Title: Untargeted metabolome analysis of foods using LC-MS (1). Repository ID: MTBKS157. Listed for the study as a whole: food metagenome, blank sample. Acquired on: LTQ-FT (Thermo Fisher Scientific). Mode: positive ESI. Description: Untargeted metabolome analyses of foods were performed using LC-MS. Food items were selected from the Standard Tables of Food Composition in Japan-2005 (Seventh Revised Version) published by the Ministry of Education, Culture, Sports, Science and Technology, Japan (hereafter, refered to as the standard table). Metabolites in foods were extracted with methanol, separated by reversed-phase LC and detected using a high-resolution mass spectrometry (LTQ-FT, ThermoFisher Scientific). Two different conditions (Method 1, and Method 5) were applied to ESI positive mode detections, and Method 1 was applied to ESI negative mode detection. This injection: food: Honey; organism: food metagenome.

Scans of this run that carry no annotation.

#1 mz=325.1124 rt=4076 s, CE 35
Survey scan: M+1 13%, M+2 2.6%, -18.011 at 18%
307.097  40, 288.772  98, 278.967  4, 270.976  24,
269.161  67, 268.136  100, 259.021  8, 258.258  4,
252.891  7, 213.170  4, 163.011  11, 144.918  9,
126.878  5

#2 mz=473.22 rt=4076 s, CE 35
455.253  100, 437.229  78, 427.318  30, 413.241  98,
411.161  74, 395.090  30, 393.118  21, 383.059  25,
380.963  33, 352.955  25, 329.296  34, 311.150  96,
289.101  23, 256.900  24

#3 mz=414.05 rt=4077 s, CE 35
396.332  35, 395.271  100, 369.124  10, 353.349  9,
341.092  9, 325.250  35, 323.994  53, 319.316  10,
311.238  21, 301.135  19, 294.170  9, 283.188  9,
241.197  10, 227.059  12

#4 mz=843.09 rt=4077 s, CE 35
825.504  32, 824.817  100, 671.341  40, 557.454  11

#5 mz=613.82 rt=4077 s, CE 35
596.449  34, 595.367  100, 584.674  30, 569.200  23,
553.282  20, 552.374  19, 524.551  20, 508.304  43,
451.324  34, 433.355  49, 405.235  28, 377.143  15,
353.097  23, 312.831  19

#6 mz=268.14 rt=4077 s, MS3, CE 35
251.972  10, 212.042  100, 209.360  4, 165.981  4

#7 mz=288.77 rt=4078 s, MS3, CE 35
252.866  100, 199.253  35

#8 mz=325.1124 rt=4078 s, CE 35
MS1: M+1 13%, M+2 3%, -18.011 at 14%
307.173  28, 288.861  100, 271.083  17, 269.212  46,
268.184  52, 258.989  11, 253.005  7, 247.080  3,
199.187  4

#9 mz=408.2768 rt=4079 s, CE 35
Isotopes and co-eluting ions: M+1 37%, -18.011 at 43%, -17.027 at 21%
391.313  42, 390.318  100, 373.240  17, 364.069  32,
359.360  52, 358.098  23, 348.135  13, 345.049  11,
286.880  9, 276.198  8, 228.190  9, 195.092  12,
188.236  23, 161.005  17

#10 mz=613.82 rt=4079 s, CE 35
596.816  24, 595.362  89, 569.430  32, 566.762  100,
564.898  73, 560.530  80, 526.430  39, 509.329  25,
498.071  28, 453.215  41, 448.069  35, 431.347  25,
392.301  49, 282.226  52

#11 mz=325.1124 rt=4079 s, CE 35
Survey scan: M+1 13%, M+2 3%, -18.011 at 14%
308.262  48, 307.294  11, 290.090  67, 284.096  17,
280.008  9, 272.034  12, 270.215  50, 268.988  100,
256.280  24, 246.030  16, 236.038  72, 166.115  12,
164.157  11, 127.900  14

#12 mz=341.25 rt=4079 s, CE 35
323.319  100, 305.253  4, 253.159  3, 146.977  4

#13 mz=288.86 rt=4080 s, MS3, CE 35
253.081  33, 223.137  100, 217.212  11, 157.058  12

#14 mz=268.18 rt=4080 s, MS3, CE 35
252.290  3, 212.060  100

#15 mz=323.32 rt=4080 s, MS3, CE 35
305.227  100, 303.220  15, 295.119  11, 291.213  19,
267.506  16, 253.247  19, 245.226  39, 240.944  10,
196.666  19, 194.951  11, 185.016  18, 169.213  10,
129.105  14, 120.993  13

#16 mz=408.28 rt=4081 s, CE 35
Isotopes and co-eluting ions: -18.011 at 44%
397.218  10, 391.367  43, 390.347  100, 377.243  6,
372.650  12, 362.122  6, 317.288  17, 297.111  12,
286.714  6, 280.314  8, 267.278  7, 228.980  6,
179.134  7, 173.152  12

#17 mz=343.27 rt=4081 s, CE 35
326.105  3, 325.269  100, 297.136  4, 240.129  3

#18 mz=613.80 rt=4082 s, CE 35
596.540  45, 595.486  81, 571.913  92, 553.247  57,
524.180  29, 519.232  26, 506.429  67, 494.338  23,
477.982  100, 427.052  47, 377.682  62, 377.006  52,
371.191  26, 357.309  33

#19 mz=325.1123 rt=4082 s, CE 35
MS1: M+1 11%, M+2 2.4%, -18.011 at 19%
307.870  46, 289.812  37, 271.973  18, 270.170  55,
269.113  100, 268.218  14, 259.942  5, 254.236  19,
246.188  5, 245.244  5, 235.983  15, 213.117  6,
178.005  5, 163.158  14

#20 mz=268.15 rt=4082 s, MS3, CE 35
252.095  11, 212.091  100

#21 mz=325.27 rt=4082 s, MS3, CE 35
307.252  100, 305.396  8, 279.348  9, 271.114  5,
251.396  13, 247.335  35, 199.101  6, 183.065  6,
171.160  6, 155.015  10, 153.111  7, 129.356  8,
108.999  6, 96.620  5

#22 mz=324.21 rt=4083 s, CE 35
306.152  7, 268.218  100, 151.013  3

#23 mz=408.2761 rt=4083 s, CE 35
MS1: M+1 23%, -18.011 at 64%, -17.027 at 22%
391.228  100, 366.736  24, 362.182  38, 359.188  18,
351.403  10, 337.323  83, 287.220  19, 243.258  7,
190.931  40, 171.994  5

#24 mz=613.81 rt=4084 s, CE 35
595.773  34, 594.661  20, 581.786  53, 577.496  49,
566.549  42, 555.282  17, 545.907  100, 524.121  26,
501.057  16, 499.217  28, 461.692  69, 457.074  20,
433.225  77, 368.224  33

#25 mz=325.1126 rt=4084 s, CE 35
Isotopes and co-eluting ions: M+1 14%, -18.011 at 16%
308.178  45, 289.934  100, 288.996  66, 284.975  23,
280.146  31, 272.140  26, 269.322  85, 256.194  31,
254.165  45, 233.058  54, 230.219  24, 229.137  53,
163.004  90, 150.987  39

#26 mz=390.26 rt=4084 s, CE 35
373.433  5, 372.785  100, 371.699  18, 355.245  82,
349.164  14, 341.211  87, 337.232  4, 335.772  8,
315.897  17, 300.130  21, 264.090  8, 196.851  6,
173.031  12, 135.142  5

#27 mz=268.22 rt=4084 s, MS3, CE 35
252.190  4, 212.064  100

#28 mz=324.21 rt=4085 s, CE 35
306.045  4, 268.231  100

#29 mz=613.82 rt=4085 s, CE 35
595.416  10, 578.219  46, 513.246  100, 509.417  32,
495.158  55, 440.716  15, 374.975  89, 369.183  68,
362.218  27, 361.217  19

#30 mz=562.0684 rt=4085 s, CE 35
530.118  29, 526.522  56, 500.952  30, 472.223  11,
455.467  73, 365.246  100, 357.257  33

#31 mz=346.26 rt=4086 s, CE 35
337.758  35, 336.832  48, 319.397  35, 316.242  28,
310.290  100, 297.259  57, 293.284  71, 290.223  25,
287.202  39, 279.023  24, 275.258  65, 234.999  47,
221.181  24, 184.785  48

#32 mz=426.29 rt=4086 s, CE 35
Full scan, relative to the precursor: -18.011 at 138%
416.761  40, 408.142  79, 391.226  57, 383.107  41,
369.392  20, 359.010  27, 297.195  16, 293.304  57,
234.991  100, 169.038  56, 163.175  12

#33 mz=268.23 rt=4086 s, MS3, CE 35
252.240  5, 212.042  100

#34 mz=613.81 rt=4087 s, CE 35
596.586  100, 595.407  63, 570.789  100, 560.125  34,
522.831  72, 519.227  52, 440.227  28, 432.908  26,
383.381  59, 378.412  45, 374.222  34, 362.357  38,
341.105  26, 281.166  69

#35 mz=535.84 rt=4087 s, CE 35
518.230  18, 517.471  19, 502.263  28, 499.287  100,
487.261  26, 478.050  45, 469.341  21, 450.059  12,
446.109  34, 435.386  37, 395.283  33, 364.833  20,
312.119  34, 234.775  27

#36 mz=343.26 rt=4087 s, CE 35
326.232  6, 325.239  100

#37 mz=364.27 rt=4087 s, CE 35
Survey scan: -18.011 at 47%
347.162  45, 346.376  72, 322.839  20, 313.034  28,
305.200  47, 304.156  31, 275.075  75, 273.251  36,
239.294  15, 203.148  100, 175.165  32

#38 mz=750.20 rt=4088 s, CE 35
732.431  100, 630.121  37, 618.465  88, 587.365  57,
509.983  78, 351.366  37

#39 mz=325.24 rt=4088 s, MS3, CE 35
307.333  100, 296.983  8, 269.479  6, 253.427  14,
251.178  8, 249.531  20, 247.531  21, 243.096  9,
195.055  6, 173.324  7, 158.912  10, 130.869  12,
121.064  16, 94.961  11

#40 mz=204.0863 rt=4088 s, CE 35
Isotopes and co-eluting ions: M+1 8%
186.060  30, 167.918  100, 156.004  18, 149.977  13,
143.900  16, 137.946  26, 125.998  23, 113.916  70,
96.905  4, 95.926  19

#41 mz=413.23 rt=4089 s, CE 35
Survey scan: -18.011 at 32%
395.198  100, 377.330  12, 353.215  9, 339.268  9,
325.314  26, 311.295  13, 301.173  16, 297.206  11,
285.246  11, 283.270  11, 281.187  8, 269.276  11,
255.231  9, 241.144  11

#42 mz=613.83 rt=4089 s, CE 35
596.632  26, 595.503  56, 577.492  100, 570.817  38,
561.572  35, 554.284  29, 525.314  32, 523.777  27,
498.931  35, 485.211  48, 450.847  66, 427.414  22,
425.289  34, 419.408  29

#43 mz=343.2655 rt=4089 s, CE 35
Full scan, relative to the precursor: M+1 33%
325.292  100, 307.291  6, 289.011  5, 269.228  4

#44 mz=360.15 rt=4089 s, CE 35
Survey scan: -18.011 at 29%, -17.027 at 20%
343.046  40, 342.258  99, 341.403  32, 324.727  100,
307.262  17, 306.374  34, 289.215  34, 274.203  10,
267.320  12, 230.917  10, 210.760  12, 185.206  11,
179.997  27, 118.979  13

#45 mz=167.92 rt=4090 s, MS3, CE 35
149.925  100, 137.915  42, 126.956  30, 126.023  87,
122.967  8, 122.008  9, 109.966  70, 97.875  4

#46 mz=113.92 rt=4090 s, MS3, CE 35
95.937  100, 93.040  6

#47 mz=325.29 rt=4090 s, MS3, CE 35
307.312  100, 289.023  13, 269.406  8, 255.416  12,
249.442  14, 247.351  33, 215.219  10, 191.269  11,
185.191  16, 154.836  11, 151.127  10, 144.903  10,
134.984  10, 109.108  10

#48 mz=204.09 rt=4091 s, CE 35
186.061  31, 167.916  100, 156.007  17, 150.049  9,
145.049  3, 144.069  14, 137.997  28, 126.957  5,
126.038  23, 113.921  68, 95.960  20

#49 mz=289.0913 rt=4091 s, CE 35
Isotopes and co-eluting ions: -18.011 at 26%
280.154  30, 271.037  100, 253.136  41, 242.928  14,
241.123  13, 228.978  8, 223.001  21, 200.030  13,
199.202  14, 193.156  13, 162.894  9, 144.955  21,
126.992  75, 98.946  8

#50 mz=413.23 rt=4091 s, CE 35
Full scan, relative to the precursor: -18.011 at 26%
404.123  9, 395.259  100, 377.340  10, 367.229  9,
325.228  20, 323.276  15, 319.307  10, 311.203  9,
296.058  9, 291.881  6, 285.026  12, 268.995  11,
261.329  6, 227.094  7

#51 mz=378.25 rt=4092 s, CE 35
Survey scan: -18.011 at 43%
360.209  100, 343.161  41, 342.125  14, 306.342  11,
268.335  11, 264.073  11, 257.170  10, 253.219  17,
247.182  10, 230.781  20, 185.044  24, 163.065  10,
139.018  20, 135.047  9

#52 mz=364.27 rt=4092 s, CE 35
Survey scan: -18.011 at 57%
346.985  25, 346.057  78, 333.019  28, 329.026  33,
328.209  11, 315.146  29, 305.306  24, 298.324  27,
275.187  100, 274.112  10, 263.104  14, 243.306  14,
236.084  24, 198.198  26

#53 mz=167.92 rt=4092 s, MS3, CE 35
150.004  84, 139.968  5, 137.978  28, 127.136  7,
125.982  62, 124.120  4, 122.090  9, 109.908  100,
108.814  13

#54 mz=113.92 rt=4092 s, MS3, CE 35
95.928  100

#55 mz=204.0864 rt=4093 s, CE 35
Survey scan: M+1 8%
186.050  34, 167.979  100, 156.036  15, 149.984  12,
143.991  13, 137.964  30, 126.974  4, 125.998  27,
113.949  67, 95.920  11

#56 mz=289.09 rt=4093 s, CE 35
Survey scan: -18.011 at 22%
271.104  100, 261.066  25, 253.065  30, 244.979  10,
242.946  15, 235.179  15, 223.028  22, 203.043  14,
199.071  19, 194.806  11, 175.153  10, 162.879  14,
126.961  83, 98.986  14

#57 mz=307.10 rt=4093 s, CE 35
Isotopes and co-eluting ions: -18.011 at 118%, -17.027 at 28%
289.184  100, 286.238  11, 279.068  28, 270.887  6,
269.053  14, 261.072  12, 247.944  9, 242.841  20,
234.731  6, 222.875  7, 217.037  13, 193.144  21,
176.987  9, 145.018  71

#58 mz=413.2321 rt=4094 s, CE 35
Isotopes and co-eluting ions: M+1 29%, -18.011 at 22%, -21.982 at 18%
395.421  100, 367.361  12, 352.167  8, 339.207  14,
325.304  11, 313.197  20, 311.273  8, 297.318  13,
277.262  6, 271.147  7, 254.985  17, 212.162  24,
203.027  8, 193.143  15

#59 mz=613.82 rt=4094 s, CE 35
596.400  33, 595.245  100, 586.382  27, 583.340  21,
569.485  44, 511.461  28, 488.129  30, 451.107  20,
443.374  79, 437.363  21, 395.283  21, 390.427  23,
362.400  18, 279.080  19

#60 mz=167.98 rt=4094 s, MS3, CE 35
150.060  57, 140.069  8, 137.923  33, 127.183  8,
125.998  89, 122.982  4, 121.993  7, 109.918  100,
107.914  3, 97.878  5, 94.200  4

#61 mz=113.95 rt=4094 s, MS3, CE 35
95.851  100

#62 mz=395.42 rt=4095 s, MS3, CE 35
377.554  100, 319.744  89, 99.692  41

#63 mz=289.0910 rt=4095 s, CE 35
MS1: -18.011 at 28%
280.706  9, 280.104  30, 272.172  10, 271.065  100,
253.103  41, 246.930  8, 242.992  15, 241.281  9,
235.031  12, 226.957  9, 223.042  15, 162.813  8,
144.996  12, 126.976  54

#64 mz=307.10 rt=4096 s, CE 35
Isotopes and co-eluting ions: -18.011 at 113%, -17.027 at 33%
289.092  100, 281.157  5, 279.119  8, 271.039  22,
261.115  7, 253.253  10, 249.162  5, 247.123  5,
243.060  8, 235.124  6, 217.121  7, 181.055  6,
144.928  58, 127.084  5

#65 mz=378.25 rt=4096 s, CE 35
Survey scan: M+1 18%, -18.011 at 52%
369.309  56, 361.251  47, 360.243  100, 347.240  21,
336.298  18, 318.091  21, 287.091  15, 262.028  12,
240.045  11, 198.139  15, 139.179  12, 136.950  14,
132.971  18, 124.889  15

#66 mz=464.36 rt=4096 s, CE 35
446.394  100, 428.477  22

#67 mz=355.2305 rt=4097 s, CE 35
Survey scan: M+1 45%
339.223  100, 321.397  9

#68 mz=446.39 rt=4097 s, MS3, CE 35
428.924  4, 428.274  100, 410.457  14, 368.607  4,
346.210  3, 338.496  6, 326.183  28, 302.588  6

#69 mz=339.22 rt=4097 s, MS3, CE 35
321.598  57, 320.904  100, 312.227  19, 311.151  6,
303.084  36, 297.274  42, 295.341  10, 268.859  21,
229.252  18, 217.414  11, 148.901  11, 146.986  9,
132.954  6

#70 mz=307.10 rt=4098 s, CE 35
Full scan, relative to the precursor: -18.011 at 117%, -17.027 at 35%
289.129  100, 277.251  6, 271.208  22, 266.170  4,
261.069  16, 252.985  8, 240.996  6, 237.043  6,
217.038  6, 187.140  5, 181.067  6, 179.099  6,
144.928  55, 126.987  10

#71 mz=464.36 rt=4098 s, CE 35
446.324  100, 428.465  22, 373.972  3

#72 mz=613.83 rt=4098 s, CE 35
596.565  68, 595.413  69, 586.958  78, 584.048  66,
576.982  35, 569.057  54, 525.211  100, 523.480  27,
493.241  27, 484.525  28, 441.430  30, 433.402  28,
420.339  53, 408.884  33

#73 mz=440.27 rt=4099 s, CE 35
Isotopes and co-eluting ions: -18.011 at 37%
423.287  26, 422.341  100, 410.192  8, 409.403  9,
405.209  12, 387.090  12, 379.727  9, 353.685  14,
351.247  11, 328.244  8, 324.876  8, 184.947  9,
161.170  15, 151.155  23

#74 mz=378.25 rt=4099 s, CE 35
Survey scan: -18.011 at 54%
369.837  9, 361.216  33, 360.210  100, 348.091  11,
343.074  37, 342.116  17, 318.145  16, 288.190  30,
211.212  12, 198.219  15, 149.022  11, 136.967  16,
135.142  9, 133.111  9

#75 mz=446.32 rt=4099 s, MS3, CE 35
428.362  100, 410.602  3, 338.689  3, 326.297  22

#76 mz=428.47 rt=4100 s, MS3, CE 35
410.435  100, 398.331  24, 392.224  6, 381.352  4,
380.415  82, 368.238  8, 363.444  8, 284.229  9,
143.847  25

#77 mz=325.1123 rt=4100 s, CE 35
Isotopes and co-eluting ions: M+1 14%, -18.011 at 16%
307.124  36, 294.208  3, 289.015  100, 279.276  11,
271.065  27, 269.193  61, 268.182  63, 259.038  13,
253.013  5, 247.153  5, 162.900  7, 144.995  7

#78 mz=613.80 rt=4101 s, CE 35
595.774  62, 584.290  65, 497.315  24, 418.407  21,
396.386  17, 395.416  77, 384.274  83, 381.748  49,
347.414  64, 340.120  100

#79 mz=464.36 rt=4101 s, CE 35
447.262  6, 446.412  100, 428.346  26

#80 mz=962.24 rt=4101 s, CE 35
488.806  36, 413.265  100

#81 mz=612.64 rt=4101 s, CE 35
594.297  100, 583.689  17, 577.058  28, 576.425  14,
533.583  6, 524.010  25, 505.069  16, 500.497  39,
494.289  42, 438.502  17, 408.264  23, 390.912  7,
352.043  46, 272.225  11

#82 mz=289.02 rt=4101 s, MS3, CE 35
228.818  100

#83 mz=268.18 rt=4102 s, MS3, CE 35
252.250  8, 212.121  100, 195.975  3

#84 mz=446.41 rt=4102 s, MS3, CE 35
428.392  100, 410.565  10, 398.460  11, 392.345  11,
380.374  4, 362.495  4, 326.378  3, 302.512  9

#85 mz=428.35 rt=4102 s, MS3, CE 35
410.381  70, 398.234  77, 380.323  100, 197.971  59

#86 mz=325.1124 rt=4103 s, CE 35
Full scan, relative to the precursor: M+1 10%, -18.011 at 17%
307.754  4, 307.081  24, 288.996  100, 288.261  17,
271.082  10, 269.134  68, 268.025  36, 252.985  10,
246.817  5, 222.848  6, 168.936  4, 162.811  9,
144.863  5, 117.005  5

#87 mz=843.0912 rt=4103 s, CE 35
825.492  52, 824.467  40, 794.154  70, 773.180  100,
737.147  53

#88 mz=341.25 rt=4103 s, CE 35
323.272  100, 313.192  5, 295.186  4, 253.203  3,
246.900  4, 149.137  5, 135.052  5, 109.037  4

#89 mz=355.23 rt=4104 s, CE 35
338.209  6, 337.382  100, 323.713  5, 293.175  3,
271.182  5, 267.216  4, 263.221  4, 261.257  5,
243.058  4, 225.166  5, 206.989  6, 194.146  5

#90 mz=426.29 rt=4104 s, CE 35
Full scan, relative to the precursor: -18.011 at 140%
417.166  22, 410.980  21, 409.397  11, 408.263  100,
403.107  13, 398.434  11, 390.441  34, 380.192  28,
367.293  12, 337.143  11, 335.859  77, 298.333  12,
214.913  14, 190.204  14

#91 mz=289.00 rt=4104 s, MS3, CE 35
253.224  24, 222.739  20, 211.111  10, 136.807  100
